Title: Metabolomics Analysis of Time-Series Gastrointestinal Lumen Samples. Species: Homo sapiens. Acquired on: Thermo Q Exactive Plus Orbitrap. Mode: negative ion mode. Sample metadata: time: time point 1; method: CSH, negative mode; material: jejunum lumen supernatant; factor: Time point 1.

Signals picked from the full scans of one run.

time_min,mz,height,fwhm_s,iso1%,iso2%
5.04,287.910,6.0e4,8,-,-
5.04,213.133,1.5e5,8,-,-
5.04,330.999,9.9e4,8,-,-
5.04,316.983,6.1e4,6,-,-
5.05,291.007,1.7e5,10,-,-
5.05,297.997,1.6e5,7,-,-
5.05,220.019,1.4e5,9,-,-
5.05,299.005,9.4e4,21,-,-
5.05,446.222,6.1e4,4,-,-
5.07,445.220,3.0e5,11,-,-
5.07,137.026,1.8e5,2,-,-
5.07,445.352,1.8e5,4,-,-
5.07,439.282,1.6e5,2,-,-
5.07,370.243,1.3e5,3,-,-
5.07,268.900,6.6e4,13,-,-
5.08,368.246,3.9e5,4,-,-
5.08,135.034,3.1e5,14,-,-
5.08,166.031,2.5e5,8,-,-
5.08,469.264,2.1e5,5,-,-
5.08,256.235,1.7e5,3,-,-
5.08,394.261,1.6e5,2,-,-
5.09,214.012,6.6e4,15,-,-
5.09,857.598,3.4e5,6,61,-
5.09,913.538,2.1e5,5,-,-
5.09,197.047,1.8e5,2,-,-
5.09,141.012,9.3e4,10,-,-
5.09,186.112,8.1e4,2,-,-
5.09,434.337,6.9e4,6,-,-
5.10,230.048,2.9e5,5,-,-
5.10,163.111,2.5e5,30,-,-
5.10,701.559,1.6e5,3,-,-
5.10,843.582,1.6e5,3,-,-
5.10,302.087,1.4e5,4,-,-
5.10,391.272,8.3e4,112,-,-
5.10,211.222,7.5e4,4,-,-
5.10,173.117,5.9e4,5,-,-
5.11,142.019,3.6e5,64,-,-
5.11,817.519,2.4e5,4,-,-
5.11,359.152,2.1e5,2,-,-
5.11,316.103,2.0e5,5,-,-
5.11,1466.112,1.6e5,3,106,-
5.11,157.085,1.6e5,2,-,-
5.11,187.639,1.2e5,4,-,-
5.11,749.892,8.6e4,2,-,-
5.11,832.539,3.8e5,6,-,-
5.11,210.058,2.4e5,25,-,-
5.11,1500.067,1.7e5,2,93,-
5.11,749.920,1.5e5,3,-,-
5.11,159.101,7.2e4,5,-,-
5.11,286.110,6.9e4,4,-,-
5.12,419.318,2.8e5,6,-,-
5.12,187.388,2.6e5,4,-,-
5.12,187.634,2.2e5,4,-,-
5.12,287.993,1.3e5,6,-,-
5.12,914.540,8.6e4,4,-,-
5.12,256.082,8.1e4,4,-,-
5.12,508.374,6.4e4,6,-,-
5.13,433.334,3.0e5,6,-,-
5.13,145.085,6.3e4,4,-,-
5.14,464.329,4.7e5,6,-,-
5.14,378.275,4.2e5,7,-,-
5.14,298.129,2.7e5,7,-,-
5.14,393.283,1.9e5,3,-,-
5.14,818.522,8.2e4,4,-,-
5.14,383.173,7.1e4,3,-,-
5.14,143.020,5.8e4,9,-,-
5.14,344.134,4.4e5,5,-,-
5.14,171.138,2.0e5,5,-,-
5.14,284.267,1.8e5,4,-,-
5.14,833.543,1.3e5,4,-,-
5.14,391.302,8.6e4,4,-,-
5.14,899.522,7.9e4,5,-,-
5.14,420.322,6.6e4,3,-,-
5.15,439.282,1.4e5,6,-,-
5.15,311.168,2.2e5,5,-,-
5.15,116.927,1.8e5,4,-,-
5.15,220.019,1.8e5,4,-,-
5.15,370.243,1.6e5,3,-,-
5.15,265.147,7.1e4,2,-,-
5.15,409.243,6.9e4,8,-,-
5.15,577.413,5.6e4,2,-,-
5.16,368.246,4.5e5,5,-,-
5.16,215.003,2.9e5,18,-,-
5.16,469.264,2.4e5,13,-,-
5.16,508.348,1.9e5,4,-,-
5.16,137.026,1.8e5,2,-,-
5.16,115.919,1.7e5,2,-,-
5.16,213.089,1.7e5,2,-,-
5.16,393.294,1.7e5,3,-,-
5.16,156.979,1.3e5,8,-,-
5.16,114.935,7.0e4,7,-,-
5.17,135.034,3.1e5,11,-,-
5.17,232.978,1.9e5,6,-,-
5.17,233.923,1.9e5,5,-,-
5.17,155.945,1.6e5,4,-,-
5.17,325.183,1.6e5,7,-,-
5.17,215.081,1.3e5,4,-,-
5.18,213.136,1.5e5,7,-,-
5.18,394.261,1.3e5,6,-,-
5.18,269.248,5.9e4,7,-,-
5.18,286.911,4.6e5,21,-,-
5.18,139.005,4.1e5,5,-,-
5.18,445.220,2.9e5,12,39,39
5.19,210.930,4.0e5,22,-,-
5.19,288.908,2.5e5,22,-,-
5.19,212.096,2.5e5,18,-,-
5.19,218.005,9.6e4,8,-,-
5.20,215.081,1.1e5,4,-,-
5.20,393.283,1.5e5,4,-,-
5.21,344.978,6.1e4,2,-,-
5.21,424.423,6.0e4,3,-,-
5.22,213.017,1.3e5,2,-,-
5.22,299.993,8.7e4,8,-,-
5.22,156.942,1.9e5,17,-,-
5.23,212.926,3.5e5,6,-,-
5.23,211.226,2.5e5,2,-,-
5.23,304.211,1.2e5,3,-,-
5.23,175.952,8.9e4,6,-,-
5.24,242.984,5.6e4,4,-,-
5.25,268.900,1.2e5,2,-,-
5.25,118.968,5.8e4,11,-,-
5.25,486.899,6.0e4,10,-,-
5.25,330.999,5.8e4,6,-,-
5.26,316.983,5.5e4,9,-,-
5.26,299.005,1.0e5,6,-,-
5.27,292.945,9.4e4,22,-,-
5.28,234.920,2.9e5,21,-,-
5.28,209.933,5.8e4,12,-,-
5.28,262.020,2.0e5,8,-,-
5.28,215.081,1.1e5,3,-,-
5.29,213.089,1.7e5,1,-,-
5.29,300.911,1.2e5,1,-,-
5.29,146.964,6.0e4,6,-,-
5.30,215.067,6.2e4,3,-,-
5.30,171.101,1.2e5,3,-,-
5.30,146.023,9.8e4,6,-,-
5.30,269.248,9.5e4,2,-,-
5.30,409.243,6.2e4,3,-,-
5.31,215.081,1.1e5,5,-,-
5.32,336.909,1.1e5,3,-,-
5.32,276.991,1.3e5,2,-,-
5.32,418.911,1.1e5,2,-,-
5.33,135.034,2.5e5,6,-,-
5.33,387.025,6.1e4,4,-,-
5.34,364.888,6.1e4,3,-,-
5.34,213.019,1.4e5,8,-,-
5.35,213.136,1.6e5,9,-,-
5.35,291.043,5.6e4,3,-,-
5.36,370.867,1.1e5,5,-,-
5.36,212.048,2.0e5,4,-,-
5.37,201.362,1.3e5,3,-,-
5.37,129.090,1.1e5,2,-,-
5.37,240.945,9.8e4,9,-,-
5.37,142.039,6.3e4,6,-,-
5.37,116.024,5.9e4,22,-,-
5.37,276.942,6.0e4,17,-,-
5.37,213.015,5.7e4,5,-,-
5.38,445.352,1.3e5,3,-,-
5.38,172.953,5.6e4,5,-,-
5.39,344.929,1.2e5,4,-,-
5.39,236.970,1.2e5,7,-,-
5.39,299.005,1.1e5,7,-,-
5.39,215.067,7.2e4,5,-,-
5.39,173.956,2.4e5,22,-,-
5.39,211.226,2.3e5,4,-,-
5.40,310.901,2.1e5,22,-,-
5.40,215.081,9.5e4,7,-,-
5.40,157.014,5.7e4,6,-,-
5.40,154.949,5.7e4,2,-,-
5.40,297.997,1.7e5,8,-,-
5.40,196.024,9.8e4,10,-,-
5.42,254.960,1.9e5,18,-,-
5.42,316.103,1.4e5,4,-,-
5.42,344.978,5.7e4,6,-,-
5.42,396.929,1.4e5,4,-,-
5.43,129.090,5.7e4,5,-,-
5.44,212.096,1.9e5,4,-,-
5.44,486.899,1.1e5,5,-,-
5.44,146.964,1.1e5,5,-,-
5.44,321.986,5.6e4,6,-,-
5.45,312.897,5.8e4,4,-,-
5.46,212.926,3.1e5,10,-,-
5.46,135.034,2.7e5,11,-,-
5.46,215.081,9.7e4,2,-,-
5.46,143.020,6.1e4,5,-,-
5.46,213.089,2.1e5,4,-,-
5.46,118.968,1.1e5,4,-,-
5.46,334.105,1.0e5,4,-,-
5.47,139.005,4.7e5,5,-,-
5.47,176.948,2.9e5,21,-,-
5.47,374.893,1.2e5,18,-,-
5.47,394.261,1.1e5,1,-,-
5.47,142.039,5.9e4,7,-,-
5.48,220.019,1.3e5,2,-,-
5.49,1173.758,2.6e5,2,72,-
5.49,449.311,1.8e5,7,-,-
5.49,114.935,6.8e4,13,-,-
5.49,393.283,1.8e5,6,-,-
5.49,118.028,1.6e5,4,-,-
5.49,230.048,1.2e5,7,-,-
5.50,141.012,1.5e5,6,-,-
5.50,336.909,1.1e5,4,-,-
5.51,381.373,1.4e5,3,-,-
5.52,304.210,1.5e5,2,-,-
5.52,127.346,6.6e4,2,-,-
5.52,284.989,6.5e4,8,-,-
5.53,536.394,4.0e5,4,41,-
5.53,118.352,2.9e5,3,-,-
5.53,516.404,2.6e5,3,-,-
5.53,118.600,2.0e5,3,-,-
5.53,1211.750,1.8e5,3,-,-
5.53,127.344,1.2e5,3,-,-
5.53,118.603,8.9e4,4,-,-
5.53,115.919,8.4e4,6,-,-
5.53,316.983,6.2e4,3,-,-
5.53,129.851,5.7e4,3,-,-
5.53,391.302,8.2e4,4,-,-
5.54,157.085,1.4e5,3,-,-
5.55,1212.753,6.9e4,4,-,-
5.56,215.081,1.0e5,5,-,-
5.57,269.248,6.0e4,6,-,-
5.58,508.348,5.7e4,4,-,-
5.59,129.090,5.6e4,4,-,-
5.59,288.908,2.3e5,26,-,-
5.59,116.024,1.1e5,5,-,-
5.59,118.968,6.1e4,20,-,-
5.60,214.127,7.3e4,19,-,-
5.60,334.106,5.6e4,2,-,-
5.60,212.926,3.1e5,4,-,-
5.60,135.034,2.7e5,3,-,-
5.60,242.984,6.0e4,4,-,-
5.61,447.217,1.1e5,3,-,-
5.62,486.899,9.2e4,7,-,-
5.62,330.999,9.9e4,6,-,-
5.63,292.890,2.1e5,12,-,-
5.63,469.264,1.9e5,14,-,-
5.63,213.021,1.6e5,14,-,-
5.63,143.020,1.1e5,5,-,-
5.63,156.996,1.0e5,2,-,-
5.63,440.948,5.6e4,3,-,-
5.63,373.009,1.7e5,9,-,-
5.63,213.089,1.6e5,3,-,-
5.63,418.911,1.2e5,2,-,-
5.64,233.923,1.7e5,2,-,-
5.64,215.067,6.9e4,3,-,-
5.65,336.963,1.0e5,7,-,-
5.65,268.900,6.1e4,19,-,-
5.65,409.243,5.8e4,10,-,-
5.66,199.169,1.3e5,2,-,-
5.66,215.081,8.3e4,4,-,-
5.67,137.026,1.6e5,2,-,-
5.67,572.480,1.5e5,4,-,-
5.67,370.867,1.0e5,4,-,-
5.67,175.952,5.6e4,3,-,-
5.67,197.047,1.5e5,3,-,-
5.67,292.945,1.2e5,4,-,-
5.68,129.091,5.7e4,6,-,-
5.69,286.911,4.1e5,26,-,-
5.69,135.034,2.5e5,4,-,-
5.69,213.088,1.5e5,2,-,-
5.69,227.201,1.2e5,14,-,-
5.69,114.935,5.8e4,5,-,-
5.69,155.945,1.4e5,3,-,-
5.69,146.023,8.7e4,14,-,-
5.69,215.080,8.0e4,6,-,-
5.70,334.106,5.9e4,9,-,-
5.70,210.930,3.3e5,27,-,-
5.70,368.246,2.9e5,17,-,-
5.70,297.997,1.7e5,3,-,-
5.70,119.945,9.5e4,6,-,-
5.70,216.076,5.9e4,6,-,-
5.71,314.927,2.3e5,14,-,-
5.71,116.971,2.1e5,13,-,-
5.71,336.909,1.2e5,4,-,-
5.71,213.015,7.0e4,34,-,-
5.72,135.034,2.2e5,3,-,-
5.72,242.984,5.5e4,8,-,-
5.72,234.920,2.6e5,28,-,-
5.73,212.096,2.7e5,17,-,-
5.73,156.942,1.8e5,9,-,-
5.73,364.888,6.2e4,12,-,-
5.74,445.220,2.8e5,12,-,-
5.74,440.997,6.3e4,5,-,-
5.74,316.983,6.2e4,15,-,-
5.74,264.016,6.0e4,11,-,-
5.75,212.099,2.2e5,9,-,-
5.75,482.331,1.3e5,2,-,-
5.75,508.348,9.4e4,3,-,-
5.75,284.989,9.9e4,11,-,-
5.76,325.183,1.3e5,2,-,-
5.76,218.005,1.0e5,12,-,-
5.76,215.081,1.3e5,3,-,-
5.77,212.052,3.2e5,10,-,-
5.77,299.005,1.2e5,4,-,-
5.78,146.964,1.1e5,11,-,-
5.78,139.005,3.8e5,4,-,-
5.81,135.034,2.6e5,5,-,-
5.81,213.088,1.5e5,2,-,-
5.82,176.948,2.7e5,28,-,-
5.82,626.335,1.3e5,3,-,-
5.82,292.945,5.9e4,13,-,-
5.83,291.043,6.1e4,4,-,-
5.83,138.018,5.7e4,14,-,-
5.84,171.138,1.6e5,5,-,-
5.84,418.912,1.2e5,2,-,-
5.84,196.024,1.0e5,27,-,-
5.84,334.106,1.0e5,4,-,-
5.84,577.412,5.7e4,6,-,-
5.84,496.889,5.7e4,3,-,-
5.86,212.013,3.5e5,4,-,-
5.86,212.048,1.7e5,9,-,-
5.86,269.248,1.0e5,7,-,-
5.86,137.026,9.7e4,4,-,-
5.86,211.226,2.9e5,5,-,-
5.86,374.893,1.1e5,2,-,-
5.87,215.081,1.0e5,6,-,-
5.87,212.042,8.9e4,4,-,-
5.87,135.034,2.2e5,3,-,-
5.87,400.870,1.0e5,3,-,-
5.88,426.932,1.1e5,3,-,-
5.88,213.136,1.4e5,8,-,-
5.89,310.901,1.8e5,3,-,-
5.89,233.923,1.4e5,5,-,-
5.90,212.926,3.1e5,9,-,-
5.90,395.388,1.7e5,3,-,-
5.90,215.067,7.7e4,5,-,-
5.90,240.945,1.2e5,4,-,-
5.91,571.496,2.3e5,4,28,-
5.91,212.099,1.8e5,7,-,-
5.91,236.970,1.1e5,3,-,-
5.91,316.983,5.6e4,3,-,-
5.92,595.541,1.3e5,4,-,-
5.92,212.111,7.0e4,4,-,-
5.92,135.034,2.5e5,4,-,-
5.92,215.081,1.1e5,3,-,-
5.92,486.899,9.6e4,16,-,-
5.92,129.054,6.0e4,4,-,-
5.93,148.112,1.6e5,6,-,-
5.93,214.127,5.7e4,9,-,-
5.95,297.997,1.3e5,3,-,-
5.95,268.901,6.1e4,3,-,-
5.95,232.978,1.5e5,2,-,-
5.95,212.103,1.5e5,3,-,-
5.95,418.912,1.0e5,3,-,-
5.98,212.048,2.1e5,3,-,-
5.98,209.003,1.6e5,2,-,-
5.99,213.020,1.6e5,17,-,-
6.00,710.502,4.1e5,3,50,-
6.00,344.929,1.9e5,2,-,-
6.00,483.326,1.8e5,2,-,-
6.00,146.023,1.2e5,4,-,-
6.00,215.080,9.6e4,6,-,-
6.00,211.066,6.2e4,7,-,-
6.00,118.028,1.9e5,3,-,-
6.00,322.893,6.3e4,4,-,-
6.01,230.048,1.8e5,5,-,-
6.01,227.201,1.3e5,3,-,-
6.01,344.134,2.4e5,5,-,-
6.01,383.174,7.7e4,7,-,-
6.01,440.997,7.3e4,5,-,-
6.01,276.942,6.9e4,11,-,-
6.01,129.090,6.0e4,27,-,-
6.01,157.085,5.9e4,13,-,-
6.02,449.311,4.4e5,6,-,-
6.02,593.525,3.7e5,3,20,-
6.02,293.175,3.6e5,6,-,-
6.02,143.106,2.8e5,146,-,-
6.02,393.283,2.7e5,8,-,-
6.02,152.635,2.4e5,3,-,-
6.02,624.519,2.0e5,3,-,-
6.02,146.624,1.7e5,5,-,-
6.02,316.103,1.7e5,4,-,-
6.02,577.413,1.6e5,5,-,-
6.02,152.639,1.5e5,3,-,-
6.02,226.090,1.4e5,4,-,-
6.02,152.886,8.4e4,3,-,-
6.02,391.272,8.4e4,49,-,-
6.02,287.993,8.0e4,3,-,-
6.02,149.131,7.7e4,3,-,-
6.02,146.627,7.5e4,4,-,-
6.02,256.082,7.3e4,6,-,-
6.03,433.334,3.8e5,7,16,-
6.03,135.034,3.0e5,11,-,-
6.03,419.318,2.9e5,7,-,-
6.03,298.129,2.3e5,4,-,-
6.03,465.466,2.3e5,5,-,-
6.03,284.267,1.6e5,4,-,-
6.03,482.332,1.4e5,5,-,-
6.03,634.551,9.6e4,4,-,-
6.03,126.091,8.4e4,5,-,-
6.03,379.267,7.9e4,4,-,-
6.03,218.005,6.4e4,8,-,-
6.03,213.089,1.8e5,15,-,-
6.04,197.047,1.8e5,3,-,-
6.04,382.914,1.3e5,8,-,-
6.04,300.911,1.2e5,5,-,-
6.04,336.909,6.9e4,23,-,-
6.05,450.313,1.7e5,3,-,-
6.05,359.153,1.5e5,4,-,-
6.05,533.405,1.2e5,3,-,-
